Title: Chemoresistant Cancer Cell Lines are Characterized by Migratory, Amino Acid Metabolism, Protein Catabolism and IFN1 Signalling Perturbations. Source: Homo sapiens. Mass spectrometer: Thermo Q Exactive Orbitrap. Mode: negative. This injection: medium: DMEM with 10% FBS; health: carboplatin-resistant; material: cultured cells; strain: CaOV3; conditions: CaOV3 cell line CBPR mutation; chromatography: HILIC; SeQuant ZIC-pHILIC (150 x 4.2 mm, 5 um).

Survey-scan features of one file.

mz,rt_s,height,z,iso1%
150.0108,632,8.6e5,-,-
127.9965,632,2.3e6,-,-
496.7272,632,1.3e6,-,-
494.7288,632,1.2e6,-,-
216.9674,632,1.2e6,-,-
127.9848,632,1.2e6,-,-
399.6644,632,9.2e5,-,-
403.6603,633,2.5e6,-,-
323.8315,633,1.0e6,-,-
301.7666,633,8.2e5,-,-
238.7558,634,9.3e5,-,-
295.7679,634,7.3e5,-,-
187.0719,636,1.7e6,-,-
89.0341,636,1.2e6,-,-
128.0737,638,1.8e6,-,-
168.0273,638,1.5e6,-,-
128.0624,638,1.3e6,-,-
127.3074,638,1.1e6,-,-
128.7692,638,9.9e5,-,-
119.0348,638,9.5e5,-,-
115.0396,639,6.6e5,-,-
363.0415,640,6.8e5,-,-
130.0751,641,1.3e6,-,-
128.0547,642,3.4e6,-,-
452.0656,642,9.3e5,-,-
127.9946,642,8.9e5,-,-
301.0411,643,4.0e6,-,-
323.0229,643,1.8e6,-,-
320.0431,643,1.6e6,-,-
96.9695,643,1.5e6,-,-
278.1237,643,1.2e6,-,-
89.0293,643,1.0e6,-,-
229.7905,643,7.8e5,-,-
320.9137,643,6.9e5,-,-
199.1701,643,6.8e5,-,-
278.7970,643,5.7e5,-,-
245.1139,644,1.2e6,-,-
580.3706,645,2.8e6,-,-
227.0045,645,2.0e6,-,-
318.9157,645,1.7e6,-,-
322.0419,645,8.7e5,-,-
261.1814,645,7.8e5,-,-
233.9989,645,7.6e5,-,-
210.0109,645,6.2e5,-,-
173.0565,645,5.9e5,-,-
255.9813,646,2.2e6,-,-
276.7985,646,1.3e6,-,-
128.0899,646,6.1e5,-,-
178.0717,647,3.7e6,-,-
274.8005,647,1.1e6,-,-
96.9353,647,7.6e5,-,-
281.1114,647,5.8e5,-,-
131.0844,648,1.0e6,-,-
137.1041,649,1.9e6,-,-
130.1040,649,1.1e6,-,-
229.9830,649,1.1e6,-,-
89.0185,649,8.6e5,-,-
295.9735,649,6.2e5,-,-
130.0789,650,1.7e6,-,-
227.9854,650,1.7e6,-,-
170.0794,650,1.6e6,-,-
316.9180,650,1.4e6,-,-
214.0694,650,9.9e5,-,-
407.8481,650,7.4e5,-,-
138.8597,651,2.0e6,-,-
371.2179,651,1.9e6,-,-
89.0191,651,8.5e5,-,-
515.3279,652,7.3e5,-,-
283.1635,652,6.7e5,-,-
451.3279,652,4.1e6,1,30
513.3284,652,3.6e6,-,-
243.9439,652,1.9e6,-,-
103.0147,652,1.5e6,-,-
740.4962,652,1.0e6,-,-
677.4953,652,7.6e5,1,46
116.0351,653,1.6e6,-,-
214.7976,653,8.2e5,-,-
206.8357,653,6.4e5,-,-
245.9417,654,1.7e6,-,-
585.2032,656,2.0e6,1,25
146.0520,656,7.4e5,-,-
225.1605,657,3.6e6,1,18
589.1990,657,9.2e5,1,39
144.0300,659,2.1e6,-,-
165.0765,661,2.0e6,-,-
126.0194,661,9.9e5,-,-
387.6930,662,3.3e6,-,-
474.6276,662,2.7e6,-,-
303.7649,662,1.9e6,-,-
476.6255,662,1.5e6,-,-
305.7629,662,1.2e6,-,-
490.5956,662,8.1e5,-,-
563.5603,662,7.4e5,-,-
89.0191,662,6.5e5,-,-
319.0762,664,1.1e6,-,-
247.9393,664,7.8e5,-,-
259.1296,664,6.4e5,-,-
256.0938,664,5.9e5,-,-
90.0275,665,3.6e6,-,-
487.3049,666,1.2e6,1,28
